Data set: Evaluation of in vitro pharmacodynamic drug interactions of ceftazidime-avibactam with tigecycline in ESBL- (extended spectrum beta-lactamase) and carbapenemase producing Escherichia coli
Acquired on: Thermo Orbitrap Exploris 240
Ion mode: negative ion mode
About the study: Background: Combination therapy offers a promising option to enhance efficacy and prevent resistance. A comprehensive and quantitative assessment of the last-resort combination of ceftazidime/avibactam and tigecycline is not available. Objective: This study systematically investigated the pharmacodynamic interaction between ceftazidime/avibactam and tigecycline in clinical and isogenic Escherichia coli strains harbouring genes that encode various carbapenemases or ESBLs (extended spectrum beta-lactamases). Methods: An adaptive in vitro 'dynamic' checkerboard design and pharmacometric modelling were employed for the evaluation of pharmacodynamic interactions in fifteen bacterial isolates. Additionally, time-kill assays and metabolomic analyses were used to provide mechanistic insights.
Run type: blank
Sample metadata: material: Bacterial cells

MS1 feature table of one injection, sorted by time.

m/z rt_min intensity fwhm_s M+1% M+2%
296.8680 3.55 2.2e5 15 - -
363.9445 3.55 1.9e5 4 - -
365.9426 3.55 1.9e5 3 - -
285.9047 3.55 1.6e5 3 - -
73.0296 3.57 9.9e5 6 - -
61.9884 3.62 1.5e6 11 - -
196.9721 3.62 1.2e6 6 - -
227.9842 3.62 9.5e5 15 - -
294.8703 3.62 6.5e5 15 - -
292.8724 3.62 5.9e5 15 - -
229.9823 3.62 4.4e5 15 - -
251.9954 3.62 4.2e5 6 9 43
316.9168 3.62 3.0e5 34 8 88
204.9349 3.62 2.6e5 12 - -
283.9066 3.62 2.4e5 3 - -
363.9445 3.62 2.2e5 4 - -
198.0787 3.62 2.1e5 6 12 -
365.9427 3.62 2.0e5 4 - -
304.8311 3.62 1.8e5 3 - -
302.8335 3.62 1.4e5 6 - -
206.9327 3.62 1.4e5 12 - -
314.0223 3.62 1.3e5 6 - -
260.9957 3.62 1.3e5 4 - -
276.0066 3.62 1.2e5 6 - -
333.8814 3.62 1.1e5 3 - -
242.9505 3.62 1.0e5 6 - -
260.9611 3.62 9.7e4 11 - -
383.8035 3.62 8.6e4 6 - -
161.8852 3.62 7.3e4 9 - -
306.8288 3.62 6.9e4 16 - -
208.9896 3.62 6.8e4 14 - -
169.9786 3.62 6.4e4 6 - -
316.0206 3.62 6.0e4 15 - -
224.0943 3.62 6.0e4 4 - -
367.9408 3.62 5.9e4 7 - -
177.0784 3.63 9.7e4 6 - -
149.0470 3.63 8.0e4 12 - -
65.0146 3.64 1.8e6 2 - -
235.9830 3.64 6.0e4 7 - -
223.0739 3.64 5.6e4 9 - -
